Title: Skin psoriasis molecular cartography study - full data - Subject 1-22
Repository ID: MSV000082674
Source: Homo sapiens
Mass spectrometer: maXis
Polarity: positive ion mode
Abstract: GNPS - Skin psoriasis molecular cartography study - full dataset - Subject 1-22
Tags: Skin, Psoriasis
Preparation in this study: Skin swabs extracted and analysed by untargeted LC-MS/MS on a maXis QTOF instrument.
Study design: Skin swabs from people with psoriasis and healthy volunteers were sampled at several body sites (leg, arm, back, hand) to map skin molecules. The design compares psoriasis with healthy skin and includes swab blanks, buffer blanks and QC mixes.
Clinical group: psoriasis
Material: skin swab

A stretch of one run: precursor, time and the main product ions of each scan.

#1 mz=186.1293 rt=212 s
m/z 101.9490  8, 105.9450  11, 120.9779  13, 121.0665  14, 125.0985  10, 135.0850  5, 138.9960  6, 140.1425  5, 143.9964  12, 144.0891  8, 145.1059  11, 163.1139  100, 164.1154  9, 177.0153  9, 181.0136  9, 181.1263  24, 182.1294  10, 186.1313  98

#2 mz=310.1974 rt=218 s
m/z 93.0658  4, 126.1040  4, 138.8619  2, 145.0996  4, 149.0974  5, 149.8493  1, 195.0927  4, 217.0795  2, 224.0764  3, 235.1043  4, 250.8653  4, 251.1201  4, 257.0640  6, 289.0541  4, 291.1879  3, 293.1775  3, 310.2015  100

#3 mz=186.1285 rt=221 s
m/z 75.0264  9, 93.0373  11, 99.0650  14, 116.9723  13, 117.9825  20, 121.0994  13, 145.1056  22, 163.1131  75, 169.9764  10, 178.0059  12, 181.1219  13, 186.1302  100

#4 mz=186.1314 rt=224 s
m/z 85.9608  6, 121.0736  5, 127.0945  10, 145.1038  19, 153.9540  6, 162.0952  3, 163.1158  100, 164.1180  17, 167.1111  8, 174.9840  6, 177.0178  6, 180.0156  3, 181.1237  13, 181.9470  6, 182.1294  3, 183.1261  7, 186.1291  91

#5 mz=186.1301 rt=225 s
m/z 75.0278  6, 77.0130  9, 89.0440  6, 97.0713  11, 124.0872  6, 127.0891  6, 139.9823  7, 140.9878  9, 145.1036  6, 146.0968  3, 163.1156  100, 164.1185  8, 164.9670  3, 173.1223  5, 177.0153  5, 181.1282  25, 183.0117  4, 186.1312  73

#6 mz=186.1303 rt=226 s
m/z 99.0697  11, 121.0690  8, 127.0961  26, 141.9942  5, 142.0613  9, 145.1022  9, 161.9747  10, 163.1143  91, 164.1154  15, 164.1546  3, 168.7991  5, 181.1269  17, 182.1425  4, 186.1294  100

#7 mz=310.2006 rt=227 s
m/z 121.1000  12, 161.0610  17, 169.0887  15, 171.8750  9, 181.0821  9, 182.9494  10, 206.1590  11, 230.1406  15, 249.1515  15, 251.0885  14, 251.1312  29, 253.1408  13, 268.1544  11, 288.0820  10, 293.1662  10, 310.1966  100

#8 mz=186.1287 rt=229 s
m/z 80.0168  8, 85.0479  11, 127.0888  12, 141.0509  6, 141.1278  2, 145.1013  10, 161.0994  6, 163.1136  85, 163.9337  5, 164.1200  10, 181.1246  40, 182.1270  12, 186.1278  100

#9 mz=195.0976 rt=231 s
m/z 135.0346  14, 195.0980  100

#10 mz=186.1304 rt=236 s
m/z 89.0428  4, 93.0395  4, 99.0663  8, 116.0022  3, 127.0980  8, 128.1003  5, 128.9394  3, 145.1101  11, 163.1130  100, 164.1177  13, 177.0542  5, 180.0193  5, 181.1232  35, 182.1251  8, 186.1319  84

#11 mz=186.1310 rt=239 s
m/z 93.0470  4, 97.9931  6, 125.0908  6, 127.0952  5, 128.1028  6, 139.0753  5, 145.1018  12, 153.0970  5, 163.1137  100, 164.1151  10, 164.9514  4, 165.1074  4, 169.0953  3, 170.0564  3, 181.1229  45, 181.9563  4, 183.1243  4, 186.1297  78

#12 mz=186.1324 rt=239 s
m/z 84.9598  6, 100.0562  2, 117.0768  8, 127.0912  10, 138.9909  14, 144.0001  14, 145.1032  14, 146.1114  7, 147.0882  10, 161.0977  9, 163.1144  82, 164.1189  11, 165.1172  11, 166.1406  3, 181.1302  20, 186.1290  100

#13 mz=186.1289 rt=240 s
m/z 75.0276  4, 99.0586  3, 113.0235  4, 113.9612  5, 127.0875  3, 144.9919  4, 145.1013  8, 163.1142  100, 164.1174  5, 169.0456  3, 181.1227  24, 182.1202  6, 186.1275  73

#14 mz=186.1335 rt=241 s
m/z 81.0037  6, 88.0237  5, 93.0387  5, 99.0613  6, 121.0657  5, 135.9443  6, 135.9729  4, 141.0536  6, 145.1042  27, 146.0954  6, 151.1527  4, 153.0910  4, 163.1140  100, 167.1013  11, 169.1203  5, 181.1250  62, 181.9549  5, 182.1199  8

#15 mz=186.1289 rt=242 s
m/z 75.0246  5, 93.0343  5, 99.0616  5, 121.0710  4, 127.0939  17, 142.9635  5, 145.1058  4, 161.9751  5, 162.0012  4, 163.1139  100, 163.9272  4, 164.1145  15, 165.0932  4, 177.0201  4, 180.9740  4, 181.1250  38, 182.1267  5, 186.1306  74

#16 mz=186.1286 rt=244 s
m/z 93.0381  5, 119.9705  2, 127.0959  5, 145.1046  9, 163.1131  100, 163.9332  3, 164.1082  5, 165.0407  2, 165.1079  3, 167.1390  4, 169.0804  4, 181.0162  4, 181.1241  48, 182.1351  5, 186.1307  84

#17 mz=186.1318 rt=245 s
m/z 75.0305  5, 83.0851  4, 99.0599  3, 121.0657  5, 125.0585  5, 127.0931  5, 143.9148  3, 145.1037  23, 146.1053  4, 155.0327  3, 162.0961  4, 163.1138  100, 164.1208  8, 180.9743  4, 181.1245  45, 181.9501  4, 182.1227  8, 186.1296  85

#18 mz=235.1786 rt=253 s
m/z 86.0978  22, 111.0424  12, 179.1035  9, 189.0539  8, 217.1055  7, 235.1781  100

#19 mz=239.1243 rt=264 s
m/z 95.0862  100, 196.9725  65, 209.0239  52, 222.1543  77, 222.8821  30

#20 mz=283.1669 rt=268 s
m/z 107.0472  100, 108.0477  31, 109.0615  21, 133.0702  26, 147.0761  17, 189.1279  40, 196.9749  24, 241.0453  27, 264.1954  35, 265.1705  8, 271.1382  25, 278.1206  21, 281.1377  16

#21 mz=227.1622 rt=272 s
m/z 153.0863  9, 177.0190  11, 178.1014  12, 185.9857  13, 192.1395  10, 209.1858  17, 227.1604  100

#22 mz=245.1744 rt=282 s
m/z 163.1467  15, 170.9893  21, 173.1330  47, 227.1609  17, 245.1717  100

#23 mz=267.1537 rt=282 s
m/z 95.0831  72, 97.1024  93, 137.0936  74, 151.0420  59, 156.0522  53, 178.9865  96, 213.1288  78, 242.9812  96, 244.0957  46, 246.2156  96, 250.1873  81, 251.1962  100

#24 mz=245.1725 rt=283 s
m/z 97.1015  13, 221.9566  14, 228.1671  12, 229.1046  25, 245.1701  100

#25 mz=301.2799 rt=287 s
m/z 125.0934  4, 157.0139  3, 171.0989  3, 184.0921  5, 190.0425  1, 193.1192  7, 240.2333  100, 240.7368  2, 241.2299  29, 254.2432  6, 266.2630  4, 283.1360  4, 284.2673  5

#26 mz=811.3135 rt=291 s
m/z 301.1370  2, 327.0384  3, 355.0750  6, 409.1365  5, 409.1849  5, 425.1376  100, 426.1364  23, 426.2337  11, 427.1347  6, 427.1580  6, 427.2207  3, 427.2976  2, 435.0257  3, 520.0256  4, 579.1864  3, 629.2086  4, 633.6660  4, 699.2065  4

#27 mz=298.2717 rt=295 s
m/z 101.0594  45, 162.0059  19, 165.0870  19, 196.8542  5, 227.0354  20, 227.0539  26, 237.0923  18, 239.2368  27, 247.0406  21, 250.2505  33, 255.1960  21, 262.2540  34, 278.2468  20, 279.0963  29, 280.2596  100

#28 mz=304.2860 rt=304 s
m/z 121.0897  70, 150.1369  100, 176.0347  54, 216.0110  91, 241.2623  54, 250.9052  85, 251.2280  62, 263.1237  45, 267.2069  77, 268.2706  88, 271.2550  51, 276.0973  60, 286.2728  79

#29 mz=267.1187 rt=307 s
m/z 95.0500  8, 113.0615  19, 119.0498  100, 120.0557  19, 121.0629  20, 131.0659  26, 209.0727  16, 220.9700  28, 246.2887  10, 248.1466  21, 249.1104  51, 265.1448  18, 267.1202  74

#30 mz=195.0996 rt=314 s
m/z 95.0488  24, 167.0672  100, 178.0581  15, 195.1008  67
